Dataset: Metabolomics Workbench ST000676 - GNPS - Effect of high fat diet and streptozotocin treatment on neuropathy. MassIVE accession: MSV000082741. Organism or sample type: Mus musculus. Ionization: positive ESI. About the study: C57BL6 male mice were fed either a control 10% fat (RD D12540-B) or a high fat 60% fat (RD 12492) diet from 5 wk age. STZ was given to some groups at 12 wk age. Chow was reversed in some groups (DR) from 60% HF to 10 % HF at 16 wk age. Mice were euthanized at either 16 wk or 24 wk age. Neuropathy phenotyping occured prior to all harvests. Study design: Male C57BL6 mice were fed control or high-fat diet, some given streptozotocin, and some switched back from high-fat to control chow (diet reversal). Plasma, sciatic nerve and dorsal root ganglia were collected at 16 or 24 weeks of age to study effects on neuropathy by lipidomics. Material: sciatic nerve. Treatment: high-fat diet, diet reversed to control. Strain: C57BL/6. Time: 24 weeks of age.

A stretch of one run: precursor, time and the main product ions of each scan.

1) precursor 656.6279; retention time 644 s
281.0230[1] 297.0123[1] 309.0473[1] 320.2914[16] 376.3536[16] 439.3696[1] 495.4490[1] 591.3646[3] 591.4047[1] 656.6306[100]

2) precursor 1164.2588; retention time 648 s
564.6450[67] 565.6296[1] 632.6008[1] 632.6499[2] 633.6248[1] 633.6472[1] 650.6458[5] 651.6475[5] 652.6481[2] 653.6581[1] 793.7290[1] 884.7667[2] 885.7818[3] 1145.9832[1] 1146.0302[3] 1146.0696[3] 1164.2578[100]

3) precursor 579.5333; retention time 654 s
253.2525[2] 301.1420[60] 577.8187[1] 579.5358[100]

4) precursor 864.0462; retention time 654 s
563.5402[50] 564.5427[100] 565.6469[2] 566.5378[4] 576.5246[5] 577.5151[15] 578.5212[26] 578.6481[2] 589.5552[46] 590.5601[84] 591.1499[2] 591.5735[5] 592.5648[6] 603.5537[2] 604.5490[12] 762.5996[2] 775.8484[2] 776.8510[7] 805.8566[2] 805.8907[3] 828.8476[2] 846.7993[33]

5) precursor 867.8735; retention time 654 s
253.2527[2] 254.2547[1] 578.6841[2] 579.5341[72] 580.5375[100]

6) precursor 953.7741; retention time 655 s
561.5188[1] 601.5073[2] 837.6822[2] 846.5417[5] 846.5706[2] 848.7888[1] 871.7679[100] 871.8412[1] 876.5983[2] 895.6780[2] 906.6193[2] 906.6519[2] 936.7145[1] 953.7808[76]

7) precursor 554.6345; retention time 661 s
338.3762[1] 339.3839[3] 340.3826[2] 356.3879[29] 357.2613[2] 357.3918[100] 358.3950[92] 399.4473[1] 400.4408[1]

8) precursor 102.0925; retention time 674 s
53.0058[1] 57.0734[3] 58.0684[18] 60.0476[100] 60.0841[55] 61.0659[1] 72.0822[3] 74.0979[11] 102.0918[18]

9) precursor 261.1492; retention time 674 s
98.9745[60] 99.9777[19] 102.1350[5] 141.0063[54] 158.9926[18] 159.0255[44] 159.9122[18] 159.9978[18] 160.0156[36] 160.0350[9] 160.9867[18] 201.0626[100]

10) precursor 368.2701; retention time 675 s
88.1136[100] 89.1163[48] 90.1220[11] 102.1275[3] 199.9656[7] 281.0847[2] 323.3151[4] 333.2813[5] 351.2484[3] 351.3264[2] 368.2660[47]

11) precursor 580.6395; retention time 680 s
254.2842[5] 282.3165[5] 296.3306[1] 300.3294[4] 301.1414[30] 302.1439[32] 338.3762[4] 342.3733[2] 356.3831[2] 366.4098[1] 384.4201[22] 426.4659[43] 468.5163[1] 492.5479[8] 510.5664[1] 524.5602[1] 534.6098[1] 578.7834[1] 578.8140[1] 580.6393[100]

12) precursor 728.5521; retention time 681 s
135.1171[1] 149.1333[1] 264.2647[2] 265.2616[1] 292.3069[1] 305.2822[1] 337.2816[1] 339.2888[40] 390.2769[17] 392.3078[1] 419.2446[1] 464.3168[1] 587.5348[10] 630.5643[1] 630.6025[1] 663.4130[1] 669.4250[1] 710.5330[1] 710.5734[3] 710.6039[1] 728.5579[100]
